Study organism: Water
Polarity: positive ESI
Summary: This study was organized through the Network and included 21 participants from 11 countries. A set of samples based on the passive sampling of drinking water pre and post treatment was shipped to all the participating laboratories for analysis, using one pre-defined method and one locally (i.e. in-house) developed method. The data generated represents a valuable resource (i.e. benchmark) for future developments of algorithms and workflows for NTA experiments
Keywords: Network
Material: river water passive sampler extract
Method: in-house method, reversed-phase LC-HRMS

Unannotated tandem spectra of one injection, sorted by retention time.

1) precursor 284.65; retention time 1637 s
55.0543;0.630
69.0677;0.472
81.0698;0.595
93.0673;0.464
95.0853;0.576
105.0678;1.000
107.0470;0.487
107.0819;0.700
109.1005;0.710
119.0837;0.865
121.0975;0.577
131.0839;0.610
133.0992;0.649
143.0818;0.586
143.0852;0.504
145.1007;0.770
147.0792;0.458
147.1133;0.550
157.0989;0.704
159.1148;0.476
159.1184;0.545
161.1293;0.486
167.0838;0.476
169.0969;0.589
171.1091;0.459
195.1107;0.458
197.1299;0.761
282.2214;0.480

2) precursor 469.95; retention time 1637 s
107.0848;0.425
109.1005;0.415
121.1006;0.556
144.1013;0.438
236.1462;0.578
236.1505;0.549
433.2534;0.405
437.2484;0.539
437.2719;0.552
439.2440;0.561
439.2558;0.407
441.2500;0.440
441.2589;0.444
443.2103;0.452
451.2710;0.573
451.2770;0.448
451.2859;0.430
451.3217;0.569
453.2863;0.480
453.3013;0.440
455.2732;0.621
455.3211;0.406
458.3367;0.688
458.3427;1.000
458.3488;0.725
458.3548;0.649
467.2734;0.584
467.3098;0.408

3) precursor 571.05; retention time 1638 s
236.1462;0.730
237.1483;0.073
270.1852;0.067
502.3398;0.114
502.3461;0.170
502.3587;0.158
503.3473;0.067
503.3567;0.065
515.2471;0.081
515.2534;0.174
515.2630;0.108
515.2725;0.090
515.2789;0.078
515.2885;0.066
520.3584;1.000
520.3648;0.985
520.3904;0.061
521.3420;0.069
521.3613;0.259
521.3709;0.259
522.3651;0.081
525.2344;0.058
527.2924;0.072
533.2245;0.072
545.2933;0.061
548.2971;0.070
548.3102;0.101
548.3168;0.069

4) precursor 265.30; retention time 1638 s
91.0522;0.471
95.0826;0.461
95.0853;0.474
105.0678;1.000
105.0706;0.828
107.0834;0.467
119.0837;0.958
131.0823;0.881
133.0975;0.707
133.1008;0.806
143.0801;0.535
143.0852;0.725
145.0956;0.627
145.0990;0.729
147.1150;0.501
155.0836;0.637
157.0971;0.716
157.1007;0.855
159.1131;0.632
169.0969;0.562
169.1005;0.507
171.1147;0.767
171.1183;0.582
173.0964;0.498
173.1315;0.596
183.1172;0.528
185.1289;0.510
256.2965;0.481

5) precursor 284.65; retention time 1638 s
55.0532;0.900
81.0672;0.748
81.0698;0.768
93.0673;0.787
95.0826;0.624
105.0663;0.896
105.0721;0.615
107.0470;0.617
107.0805;0.670
107.0834;0.739
119.0837;0.921
119.0867;0.645
121.0991;0.669
121.1022;0.733
131.0791;0.635
131.0823;0.826
133.1024;0.648
143.0818;0.687
145.0973;1.000
147.1150;0.754
155.0818;0.625
155.0853;0.658
157.0989;0.868
157.1024;0.979
159.1131;0.662
169.0987;0.691
171.1128;0.680
171.1165;0.893

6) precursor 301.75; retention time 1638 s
93.0687;0.469
95.0826;0.449
105.0678;0.611
107.0819;0.579
107.0848;0.504
109.0976;0.470
109.1005;0.555
119.0821;0.650
119.0852;1.000
121.1006;0.521
131.0839;0.551
133.0959;0.629
143.0818;0.719
145.0973;0.523
145.1024;0.488
155.0818;0.592
157.0971;0.743
157.1007;0.637
159.1148;0.606
169.0950;0.528
171.1128;0.464
195.1127;0.574
195.1166;0.463
197.1299;0.511
209.1319;0.458
297.1810;0.807
297.1883;0.637
299.1980;0.591

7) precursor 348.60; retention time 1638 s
57.0682;0.444
95.0840;0.821
105.0663;0.574
107.0819;0.467
107.0848;0.598
109.0976;0.566
119.0821;0.617
121.0991;0.504
131.0807;0.620
133.0992;0.515
133.1024;0.564
143.0835;0.487
145.1007;0.673
147.1150;0.601
157.0989;0.494
171.1128;0.465
173.1315;0.487
183.1116;0.440
183.1154;0.440
195.1127;0.434
310.3441;1.000
328.3481;0.750
328.3531;0.976
328.3582;0.998
333.2018;0.588
337.2348;0.731
337.2451;0.563
339.2254;0.487

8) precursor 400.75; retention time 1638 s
69.0689;0.521
95.0840;0.725
105.0663;0.565
107.0834;0.675
109.0976;0.773
109.1005;0.919
119.0821;0.649
119.0852;0.616
121.0975;0.701
133.0975;0.671
133.1008;0.619
135.1151;0.579
145.0973;0.817
147.1116;0.583
147.1167;0.772
157.1007;0.553
159.1131;0.589
159.1166;0.756
171.1128;0.682
199.1455;0.550
283.2530;0.556
283.2601;1.000
375.2290;0.530
377.2114;0.522
379.2264;0.548
381.2440;0.681
383.2531;0.525
397.2386;0.573

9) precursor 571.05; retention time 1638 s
236.1484;0.657
237.1483;0.072
455.2822;0.043
502.3461;0.153
503.3473;0.057
511.2968;0.040
513.3241;0.045
515.2343;0.042
515.2566;0.061
520.3328;0.064
520.3648;1.000
521.3645;0.253
522.3587;0.059
522.3715;0.055
525.2827;0.040
527.3278;0.036
529.2703;0.042
531.3427;0.035
535.2623;0.039
539.2746;0.046
541.2652;0.044
546.3199;0.040
548.3004;0.038
549.3101;0.043
557.2784;0.034
563.2665;0.035

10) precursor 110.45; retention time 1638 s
51.0215;0.077
53.0366;0.043
55.0542;0.059
55.9327;0.251
56.9389;0.039
57.0321;0.041
57.9337;1.000
58.0641;0.280
59.0719;0.129
59.0751;0.040
59.9285;0.310
61.9261;0.039
62.9277;0.302
64.9257;0.073
65.0366;0.074
67.0525;0.044
67.9337;0.045
71.9284;0.466
72.9368;0.419
77.0370;0.113
79.0536;0.075
80.0466;0.043
81.9354;0.120
89.9397;0.099
91.0522;0.122
98.9598;0.065
103.9540;0.042
105.0677;0.059

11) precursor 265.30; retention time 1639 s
81.0697;0.545
91.0509;0.575
91.0536;0.520
95.0826;0.643
105.0692;0.899
107.0848;0.615
117.0669;0.713
119.0821;1.000
129.0680;0.542
131.0822;0.803
133.0975;0.635
133.1007;0.636
143.0801;0.507
143.0834;0.778
145.0989;0.835
155.0818;0.506
155.0853;0.667
157.0988;0.722
159.1130;0.625
169.0968;0.615
169.1004;0.506
171.1109;0.621
171.1164;0.553
183.1153;0.490
197.1278;0.583
197.1318;0.525
256.2942;0.526
256.3009;0.512

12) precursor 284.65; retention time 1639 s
55.0522;0.897
81.0685;0.710
91.0522;0.554
95.0839;0.808
105.0677;0.892
107.0848;0.621
119.0806;1.000
119.0836;0.989
121.0959;0.587
121.0990;0.639
129.0680;0.648
131.0822;0.823
133.0975;0.707
133.1007;0.847
143.0851;0.771
145.0989;0.850
155.0853;0.709
157.0953;0.618
157.0988;0.658
157.1041;0.599
159.1130;0.791
169.1004;0.793
171.1109;0.651
171.1183;0.607
173.1296;0.543
173.1333;0.556
183.1115;0.613
197.1298;0.686

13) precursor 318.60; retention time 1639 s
105.0677;0.572
107.0804;0.612
107.0833;0.696
119.0790;0.733
119.0821;0.903
121.1006;0.664
131.0838;0.689
133.0959;0.601
133.0991;0.581
143.0818;0.634
145.0989;0.738
145.1023;0.640
159.1148;0.647
161.0954;0.553
169.0986;0.644
171.1127;0.631
173.1296;0.605
175.1080;0.664
183.1153;0.739
183.1210;0.590
195.1146;0.543
197.1298;0.608
311.1954;0.575
312.3605;0.602
313.2146;0.691
315.1880;0.716
315.1930;0.691
315.1980;1.000

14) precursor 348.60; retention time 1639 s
95.0853;0.585
105.0677;0.659
107.0819;0.798
109.0975;0.501
119.0836;0.727
121.0990;0.600
133.0991;0.593
145.0989;0.790
145.1023;0.503
147.1132;0.464
149.0934;0.449
157.0988;0.454
159.1148;0.577
171.1127;0.565
173.0926;0.484
173.1296;0.463
183.1134;0.460
197.1318;0.535
244.1344;0.552
310.3416;1.000
328.3505;0.620
328.3581;0.810
337.2192;0.557
337.2269;0.711
337.2346;0.929
337.2398;0.896
341.2037;0.510
341.2141;0.479

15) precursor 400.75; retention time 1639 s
81.0685;0.477
95.0826;0.570
95.0853;0.600
107.0848;0.573
109.0961;0.541
109.0990;0.635
119.0852;1.000
121.0975;0.627
131.0838;0.539
133.1007;0.785
145.0989;0.720
147.1132;0.520
159.1165;0.661
161.1329;0.500
171.1127;0.458
173.1333;0.493
185.1288;0.583
283.2624;0.919
283.2695;0.464
377.1949;0.474
377.2440;0.464
379.2563;0.521
381.2356;0.493
381.2411;0.528
383.2200;0.485
385.2316;0.531
395.2487;0.465
395.2543;0.464

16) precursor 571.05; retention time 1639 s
144.0995;0.040
236.1461;0.579
237.1460;0.057
237.1525;0.050
455.2730;0.037
502.3428;0.111
502.3491;0.138
502.3554;0.104
503.3502;0.040
503.3565;0.038
503.3660;0.034
513.2794;0.031
515.2501;0.033
515.2596;0.050
515.2819;0.030
520.3615;1.000
520.3903;0.048
521.3643;0.271
521.3803;0.074
522.3585;0.050
522.3649;0.051
522.3713;0.057
523.2477;0.034
523.3055;0.030
527.2535;0.033
529.2540;0.031
531.2842;0.032
543.3148;0.034

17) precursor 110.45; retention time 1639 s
51.0215;0.061
51.0235;0.052
53.0366;0.037
55.0522;0.057
55.9338;0.227
57.0321;0.033
57.9337;1.000
58.0641;0.278
59.0730;0.093
59.9295;0.343
61.9261;0.034
62.9277;0.270
64.9245;0.044
64.9268;0.065
65.0377;0.087
67.0525;0.060
67.9325;0.040
67.9348;0.034
71.9284;0.486
72.9356;0.424
77.0370;0.166
79.0524;0.091
80.0478;0.043
81.9354;0.092
89.9384;0.095
91.0536;0.139
98.9584;0.074
105.0692;0.053

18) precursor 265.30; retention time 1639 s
81.0685;0.500
91.0509;0.458
93.0660;0.457
95.0812;0.421
105.0677;1.000
107.0819;0.524
109.0975;0.442
119.0821;0.965
119.0852;0.783
129.0680;0.574
131.0822;0.926
131.0854;0.833
133.0991;0.824
143.0801;0.530
143.0834;0.576
145.0989;0.662
155.0800;0.598
155.0835;0.471
157.0971;0.800
159.1130;0.569
159.1165;0.486
169.0968;0.484
169.1004;0.572
171.1109;0.562
171.1164;0.507
173.1296;0.525
197.1298;0.576
256.2964;0.424

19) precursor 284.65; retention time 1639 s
55.0522;0.456
81.0672;0.668
91.0522;0.531
93.0660;0.703
93.0687;0.459
95.0812;0.535
105.0649;0.621
105.0677;0.539
107.0833;0.645
109.0975;0.522
117.0654;0.457
119.0821;0.809
119.0852;0.709
121.0990;0.460
129.0664;0.453
131.0822;0.707
133.0959;0.460
133.0991;0.628
143.0851;0.548
145.0989;0.662
155.0853;0.520
157.1006;1.000
159.1148;0.544
169.0986;0.509
171.1109;0.616
171.1146;0.641
183.1115;0.629
197.1298;0.465

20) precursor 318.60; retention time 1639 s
55.0522;0.533
93.0673;0.634
105.0692;0.510
107.0819;0.586
107.0848;0.532
109.0961;0.488
109.1005;0.655
119.0821;0.754
119.0852;0.557
121.0990;0.485
123.0784;0.534
133.0991;0.725
143.0818;0.635
143.0851;0.606
145.1006;1.000
145.1040;0.515
157.0971;0.555
159.1130;0.503
169.0986;0.527
171.1146;0.631
185.1288;0.525
187.1073;0.574
199.1098;0.544
312.3530;0.648
312.3630;0.734
313.2121;0.530
315.1905;0.704
315.1955;0.566

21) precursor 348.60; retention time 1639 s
95.0839;0.502
105.0663;0.417
107.0804;0.438
107.0848;0.547
109.0961;0.442
119.0836;0.664
121.0990;0.716
133.0991;0.585
135.1151;0.431
145.0972;0.428
145.1006;0.540
157.0988;0.455
157.1041;0.450
159.1148;0.477
161.1346;0.401
171.1127;0.474
171.1164;0.434
244.1301;1.000
244.1366;0.583
258.1472;0.399
310.3441;0.515
310.3515;0.469
320.2001;0.440
328.3530;0.994
337.2192;0.420
337.2243;0.812
337.2321;0.845
337.2398;0.733

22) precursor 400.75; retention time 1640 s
69.0689;0.559
81.0697;0.606
95.0826;0.756
95.0867;0.597
105.0649;0.665
105.0692;0.607
107.0833;0.638
107.0877;0.556
109.0990;0.971
119.0836;0.947
121.0959;0.807
121.0990;0.749
133.0991;0.749
135.0759;0.698
135.1151;0.626
145.0972;0.762
149.0934;0.542
159.1148;0.617
163.1063;0.594
171.1164;0.565
173.0926;0.595
173.0963;0.593
173.1296;0.782
283.2624;1.000
377.2113;0.531
381.2356;0.533
381.2411;0.726
399.2472;0.554

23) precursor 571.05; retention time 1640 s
144.1029;0.029
236.1483;0.622
237.1504;0.073
502.3523;0.151
502.3617;0.103
503.3408;0.033
503.3471;0.035
503.3534;0.044
503.3597;0.042
513.2794;0.032
515.2405;0.035
515.2596;0.029
517.2628;0.031
520.3615;1.000
521.3354;0.063
521.3451;0.087
521.3611;0.250
522.3617;0.063
522.3777;0.029
523.2670;0.028
527.2631;0.032
527.3179;0.050
529.2637;0.029
535.2621;0.029
542.3368;0.029
543.3050;0.039
555.2485;0.029
569.2629;0.028

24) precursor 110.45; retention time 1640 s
51.0215;0.062
51.0235;0.044
55.0532;0.057
55.9327;0.223
57.9337;1.000
58.0641;0.234
59.0719;0.097
59.9296;0.343
61.9261;0.037
62.9277;0.259
64.9257;0.056
65.0366;0.066
67.0514;0.037
67.0537;0.035
67.9337;0.060
71.9272;0.433
72.9356;0.441
77.0370;0.136
79.0536;0.070
80.0478;0.046
81.9354;0.108
81.9379;0.076
83.9362;0.037
89.9384;0.097
91.0522;0.102
98.9570;0.048
98.9612;0.059
105.0677;0.052

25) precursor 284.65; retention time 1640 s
55.0532;0.638
69.0677;0.617
81.0672;0.756
93.0673;0.582
93.0700;0.577
105.0663;0.884
107.0833;0.891
109.0990;0.655
117.0700;0.517
119.0836;0.876
121.0990;0.820
129.0664;0.519
131.0855;0.565
133.0959;0.560
133.0991;0.880
133.1024;0.828
135.0792;0.546
143.0818;0.532
143.0851;0.512
145.0990;1.000
157.0989;0.928
159.1130;0.998
171.1109;0.581
173.1296;0.590
185.1308;0.534
195.1146;0.637
197.1298;0.604
279.1731;0.662

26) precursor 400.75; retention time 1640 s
107.0804;0.697
107.0833;0.670
109.0990;1.000
119.0821;0.627
119.0867;0.598
121.0959;0.587
121.0990;0.716
123.1158;0.517
133.0975;0.640
133.1024;0.683
135.1151;0.554
143.0851;0.577
145.1006;0.749
147.1149;0.581
157.1006;0.561
159.1130;0.641
161.0937;0.514
161.1293;0.675
171.1128;0.652
173.1277;0.513
185.1308;0.598
283.2600;0.776
283.2648;0.689
373.1948;0.549
379.2591;0.544
381.2356;0.696
381.2411;0.615
395.2543;0.516

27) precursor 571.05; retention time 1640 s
144.0995;0.047
236.1461;0.612
237.1504;0.063
237.1547;0.051
502.3303;0.046
502.3366;0.097
502.3460;0.150
502.3523;0.133
502.3712;0.060
503.3440;0.039
503.3534;0.048
515.2405;0.047
519.2348;0.043
520.3583;1.000
520.3647;0.955
520.3903;0.044
521.3451;0.110
521.3611;0.314
521.3676;0.290
521.3772;0.154
521.3836;0.099
521.3900;0.048
522.3586;0.054
522.3650;0.066
522.3714;0.040
543.2887;0.044
555.2783;0.065
557.3148;0.038

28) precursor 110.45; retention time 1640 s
51.0215;0.068
53.0366;0.049
55.0532;0.068
55.9327;0.260
57.9337;1.000
58.0641;0.322
59.0719;0.121
59.9296;0.312
61.9261;0.037
62.9277;0.315
64.9245;0.068
64.9268;0.084
65.0366;0.066
67.0537;0.068
67.9325;0.063
69.9326;0.037
71.9284;0.519
72.9368;0.433
77.0370;0.162
79.0524;0.065
80.0478;0.067
81.9354;0.108
83.9350;0.044
83.9375;0.053
89.9397;0.102
91.0536;0.139
98.9598;0.073
105.0677;0.046

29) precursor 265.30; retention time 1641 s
55.0542;0.464
57.0671;0.444
57.0692;0.561
81.0685;0.573
95.0839;0.458
105.0677;1.000
107.0833;0.683
109.1005;0.527
117.0669;0.438
119.0821;0.832
119.0867;0.592
129.0680;0.485
131.0822;0.803
133.0991;0.714
143.0835;0.881
145.0973;0.657
145.1006;0.663
155.0835;0.506
157.0953;0.651
157.1006;0.699
159.1130;0.687
169.0986;0.569
171.1146;0.732
173.1333;0.589
183.1134;0.454
185.1289;0.476
197.1278;0.567
256.2964;0.484

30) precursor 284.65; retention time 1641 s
55.0542;0.556
69.0689;0.562
81.0685;0.731
95.0839;0.795
105.0692;0.913
107.0819;0.900
107.0848;0.709
109.0990;0.653
109.1034;0.715
117.0669;0.626
119.0821;1.000
119.0852;0.973
121.0975;0.723
121.1006;0.608
131.0838;0.880
133.0975;0.680
133.1024;0.613
143.0801;0.599
143.0835;0.746
145.0973;0.670
145.1006;0.634
157.1006;0.748
159.1166;0.669
171.1128;0.576
181.0977;0.602
183.1134;0.688
193.1000;0.560
197.1318;0.890

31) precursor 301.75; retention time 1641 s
81.0685;0.488
105.0677;0.760
107.0833;0.507
109.0961;0.403
109.1034;0.613
119.0836;0.665
121.0990;0.488
131.0838;0.494
133.0991;0.412
143.0851;0.504
145.0990;0.652
145.1023;0.426
147.1149;0.577
157.0989;0.526
157.1041;0.465
159.1148;0.553
169.0986;0.454
171.1109;0.543
174.1267;0.434
183.1115;0.436
185.1250;0.442
195.1126;0.397
209.1258;0.397
211.1425;0.431
237.1634;0.451
297.1809;1.000
297.1882;0.711
299.1979;0.501

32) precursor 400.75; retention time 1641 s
81.0685;0.662
95.0839;0.564
107.0819;0.675
107.0848;0.572
109.0990;0.794
119.0821;0.660
119.0852;0.625
121.0975;1.000
121.1006;0.651
133.0959;0.650
133.0991;0.689
145.0956;0.675
145.1006;0.773
147.1115;0.567
147.1166;0.603
157.0989;0.539
159.1148;0.818
159.1183;0.624
161.1293;0.636
173.1296;0.644
185.1308;0.671
283.2600;0.867
283.2672;0.630
381.2466;0.691
395.2180;0.574
395.2599;0.552
397.2301;0.601
397.2693;0.578

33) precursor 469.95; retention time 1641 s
109.0990;0.444
119.0821;0.434
121.0975;0.370
121.1006;0.447
144.0979;0.441
149.0951;0.354
236.1461;0.539
236.1505;0.454
394.1415;0.484
435.2866;0.362
437.2571;0.374
437.3100;0.362
439.2409;0.424
439.2880;0.399
440.3244;0.437
441.2823;0.389
443.2575;0.357
451.2351;0.369
451.2739;0.408
451.2858;0.396
451.2947;0.360
451.3156;0.396
453.2743;0.364
458.3426;1.000
458.3486;0.843
458.3607;0.476
459.2267;0.440
467.2793;0.369

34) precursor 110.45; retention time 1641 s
51.0226;0.069
53.0377;0.037
55.0532;0.056
55.9328;0.242
57.9337;1.000
58.0641;0.297
59.0719;0.104
59.9296;0.337
61.9261;0.050
62.9277;0.263
64.9257;0.064
65.0377;0.074
67.0514;0.047
67.9326;0.044
69.9315;0.037
71.9285;0.548
72.9357;0.461
77.0371;0.166
79.0524;0.064
80.0479;0.046
81.9354;0.106
81.9380;0.088
83.9363;0.046
89.9371;0.125
91.0523;0.126
98.9599;0.084
103.9541;0.036
105.0692;0.047

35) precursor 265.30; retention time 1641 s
69.0678;0.579
81.0685;0.666
91.0536;0.614
93.0674;0.558
105.0678;1.000
105.0707;0.747
107.0819;0.673
119.0837;0.917
129.0665;0.557
131.0807;0.960
131.0855;0.808
133.0992;0.802
143.0835;0.994
143.0869;0.594
145.1007;0.892
156.0923;0.623
157.0937;0.591
157.0972;0.941
157.1007;0.872
159.1131;0.846
169.0987;0.730
169.1024;0.555
171.1129;0.820
171.1184;0.646
183.1154;0.627
185.1309;0.617
197.1299;0.682
256.2988;0.698

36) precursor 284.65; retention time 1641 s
69.0666;0.664
69.0689;0.583
81.0685;0.517
93.0660;0.501
95.0826;0.564
95.0854;0.612
105.0678;0.876
107.0819;0.551
119.0822;1.000
121.0991;0.825
131.0823;0.587
131.0871;0.543
133.0976;0.545
133.1008;0.457
143.0785;0.499
143.0835;0.739
145.0990;0.704
147.1150;0.604
157.0990;0.840
159.1149;0.645
161.1312;0.508
169.0987;0.487
171.1129;0.821
175.1100;0.528
183.1173;0.583
195.1186;0.537
197.1299;0.546
207.1127;0.476

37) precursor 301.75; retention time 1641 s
81.0673;0.881
95.0813;0.543
105.0692;0.662
107.0805;0.648
107.0834;0.727
109.0991;0.633
119.0822;0.733
121.1022;0.585
131.0823;0.804
133.0992;0.697
143.0818;0.584
143.0852;0.583
145.0990;1.000
157.0990;0.684
159.1149;0.763
164.0383;0.544
165.0449;0.618
169.0987;0.955
169.1024;0.543
171.1110;0.592
174.1231;0.559
195.1127;0.606
197.1279;0.600
197.1319;0.579
211.1447;0.583
297.1762;0.791
297.1835;0.820
299.2005;0.936

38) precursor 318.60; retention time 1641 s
69.0689;0.606
81.0673;0.582
105.0678;0.668
109.0976;0.582
109.1005;0.700
119.0822;0.931
131.0807;0.776
133.1024;0.625
135.0793;0.676
143.0818;0.592
145.0973;1.000
157.0972;0.906
157.1007;0.721
159.1149;0.580
159.1167;0.580
169.0987;0.630
171.1110;0.587
171.1147;0.600
171.1184;0.776
185.1309;0.734
251.1778;0.614
267.2694;0.601
311.1907;0.578
312.3607;0.736
313.1776;0.737
315.1882;0.642
315.1932;0.575
315.1982;0.625

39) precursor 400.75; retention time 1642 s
95.0826;0.635
107.0805;0.641
107.0848;0.672
109.0976;0.750
109.1005;0.706
119.0837;0.710
121.0976;0.640
131.0823;0.516
133.0960;0.725
145.0957;0.597
147.1150;0.540
149.0952;0.505
157.0972;0.546
159.1131;0.565
159.1167;0.634
171.1165;0.656
173.1315;0.690
185.1290;0.604
197.1299;0.490
283.2602;1.000
379.2019;0.595
381.1947;0.483
381.2386;0.575
385.2126;0.600
385.2319;0.537
397.2415;0.570
397.2723;0.588
399.2419;0.494

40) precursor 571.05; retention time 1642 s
184.0703;0.074
236.1463;0.584
237.1484;0.076
502.3432;0.151
502.3495;0.152
502.3683;0.079
511.2810;0.073
513.2543;0.066
513.2734;0.066
513.2829;0.064
515.2536;0.077
515.2727;0.066
517.2568;0.067
517.3047;0.066
520.3554;0.808
520.3618;1.000
521.3422;0.087
521.3615;0.224
522.3781;0.064
525.2667;0.078
525.2892;0.072
527.3086;0.066
529.3028;0.075
531.2490;0.065
531.2684;0.066
537.2651;0.100
543.3054;0.068
545.2115;0.073

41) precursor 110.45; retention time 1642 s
51.0216;0.064
53.0377;0.046
55.0522;0.051
55.9328;0.248
57.9337;1.000
58.0641;0.308
59.0730;0.115
59.9296;0.347
61.9250;0.052
62.9277;0.261
64.9257;0.060
65.0355;0.049
65.0377;0.086
67.9349;0.048
71.9285;0.579
72.9357;0.418
77.0358;0.107
77.0383;0.123
79.0524;0.066
79.0549;0.051
80.0466;0.048
81.9354;0.106
83.9350;0.046
83.9376;0.047
89.9371;0.109
91.0523;0.121
98.9585;0.066
105.0678;0.056

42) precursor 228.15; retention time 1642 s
55.0532;0.514
81.0673;0.449
81.0698;0.500
91.0536;0.691
93.0674;0.551
95.0840;0.468
105.0678;1.000
107.0834;0.705
109.0991;0.378
117.0685;0.416
119.0837;0.941
121.0991;0.539
128.0589;0.434
129.0665;0.422
131.0839;0.640
133.1008;0.598
141.0671;0.437
142.0760;0.396
143.0835;0.513
145.0990;0.591
147.1150;0.386
155.0819;0.448
157.0990;0.646
159.1131;0.485
159.1167;0.506
165.0666;0.357
169.0987;0.500
171.1147;0.435

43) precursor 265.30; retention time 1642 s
57.0693;0.451
91.0536;0.438
95.0840;0.466
105.0664;0.528
105.0692;0.555
107.0834;0.515
109.1005;0.396
117.0670;0.425
119.0822;0.738
119.0868;0.504
121.0976;0.381
121.1006;0.387
129.0681;0.461
131.0823;0.654
131.0855;0.643
133.0976;0.615
143.0818;0.594
143.0852;1.000
145.0990;0.666
147.1133;0.376
155.0819;0.408
157.0937;0.385
157.0990;0.718
159.1167;0.524
169.0987;0.457
171.1147;0.549
183.1135;0.387
211.1447;0.472

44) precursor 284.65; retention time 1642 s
93.0701;0.469
95.0813;0.713
95.0840;0.495
105.0649;0.504
105.0678;0.702
105.0707;0.543
107.0834;0.563
107.0863;0.515
109.0991;0.619
119.0791;0.573
119.0822;1.000
121.0960;0.495
121.1006;0.674
131.0823;0.610
131.0855;0.504
133.0992;0.818
143.0835;0.581
145.0973;0.670
145.1024;0.708
157.0972;0.670
157.0990;0.670
159.1113;0.591
159.1149;0.672
171.1129;0.480
173.1278;0.475
173.1315;0.536
179.0800;0.603
209.1279;0.479

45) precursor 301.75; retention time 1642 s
81.0685;0.434
95.0813;0.458
105.0692;0.525
107.0805;0.410
107.0834;0.625
119.0807;0.471
119.0837;1.000
119.0883;0.451
131.0823;0.629
133.0976;0.479
143.0818;0.564
143.0852;0.533
145.0990;0.652
147.1167;0.403
157.0972;0.418
157.1007;0.585
159.1149;0.554
164.0383;0.428
171.1129;0.447
171.1165;0.461
174.1249;0.492
185.1290;0.391
195.1186;0.396
295.1685;0.395
297.1762;0.529
297.1811;0.670
297.1884;0.580
299.2029;0.480

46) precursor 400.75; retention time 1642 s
95.0826;0.772
105.0664;0.604
107.0819;1.000
107.0863;0.586
109.0991;0.968
119.0837;0.860
121.0976;0.851
121.1006;0.871
123.1158;0.619
131.0855;0.575
133.0976;0.897
133.1024;0.706
135.1184;0.746
143.0835;0.601
145.1007;0.734
159.1113;0.667
171.1110;0.881
173.1297;0.721
183.1154;0.556
197.1299;0.682
283.2578;0.583
283.2626;0.801
375.1938;0.565
379.2156;0.588
379.2292;0.592
381.2413;0.567
381.2468;0.636
393.2420;0.561

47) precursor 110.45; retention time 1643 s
51.0215;0.062
55.0532;0.077
55.9327;0.252
57.9337;1.000
58.0641;0.293
59.0719;0.125
59.9295;0.308
61.9261;0.044
62.9277;0.307
64.9257;0.065
65.0366;0.083
67.0525;0.050
67.9337;0.049
71.9284;0.497
72.9368;0.438
77.0370;0.146
77.0407;0.052
79.0536;0.073
80.0478;0.047
81.9354;0.099
81.9379;0.068
83.9350;0.043
89.9371;0.098
89.9397;0.083
91.0522;0.110
98.9612;0.078
105.0663;0.042
105.0692;0.043

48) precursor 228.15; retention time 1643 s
55.0522;0.370
77.0370;0.459
79.0524;0.375
81.0685;0.533
91.0522;0.645
93.0673;0.398
93.0700;0.383
95.0839;0.497
105.0692;1.000
107.0833;0.655
119.0836;0.928
128.0572;0.388
128.0604;0.454
129.0696;0.497
131.0822;0.612
133.0975;0.563
141.0670;0.440
143.0818;0.527
143.0868;0.490
145.0973;0.513
145.1006;0.509
147.1149;0.388
155.0835;0.399
157.0971;0.525
159.1148;0.416
165.0701;0.368
169.0986;0.464
171.1128;0.420

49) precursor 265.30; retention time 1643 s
81.0672;0.466
91.0522;0.416
93.0687;0.474
95.0839;0.406
105.0677;1.000
107.0833;0.484
109.0975;0.435
119.0836;0.841
121.0990;0.435
129.0680;0.493
131.0822;0.681
133.0975;0.512
133.1007;0.512
143.0818;0.758
143.0868;0.562
145.0973;0.680
145.1006;0.749
155.0818;0.440
157.0971;0.716
159.1130;0.631
159.1166;0.625
169.0986;0.531
171.1146;0.505
173.1333;0.400
183.1134;0.455
195.1146;0.589
209.1319;0.406
256.3009;0.423

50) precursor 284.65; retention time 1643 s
55.0532;0.533
57.0682;0.452
67.0548;0.482
81.0697;0.448
95.0826;0.557
95.0853;0.481
105.0663;0.612
105.0692;1.000
107.0804;0.518
107.0833;0.762
119.0821;0.843
119.0852;0.701
131.0838;0.455
133.0975;0.733
143.0835;0.596
143.0868;0.588
145.0989;0.641
145.1023;0.465
157.0971;0.697
157.1006;0.836
159.0811;0.528
159.1130;0.470
159.1166;0.448
161.0955;0.515
169.0968;0.493
169.1023;0.582
171.1164;0.893
183.1172;0.646

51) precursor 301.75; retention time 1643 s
95.0826;0.534
105.0677;0.724
107.0833;0.766
109.0975;0.558
109.1034;0.490
119.0836;1.000
121.0975;0.509
131.0838;0.571
133.1007;0.812
143.0835;0.831
145.0939;0.561
145.0989;0.564
147.1149;0.550
157.0953;0.504
157.1006;0.499
157.1041;0.521
164.0382;0.496
165.0448;0.480
171.1109;0.481
171.1164;0.807
173.1277;0.506
174.1230;0.511
183.1096;0.495
195.1146;0.607
199.1455;0.543
297.1761;0.529
297.1858;0.924
299.1931;0.563
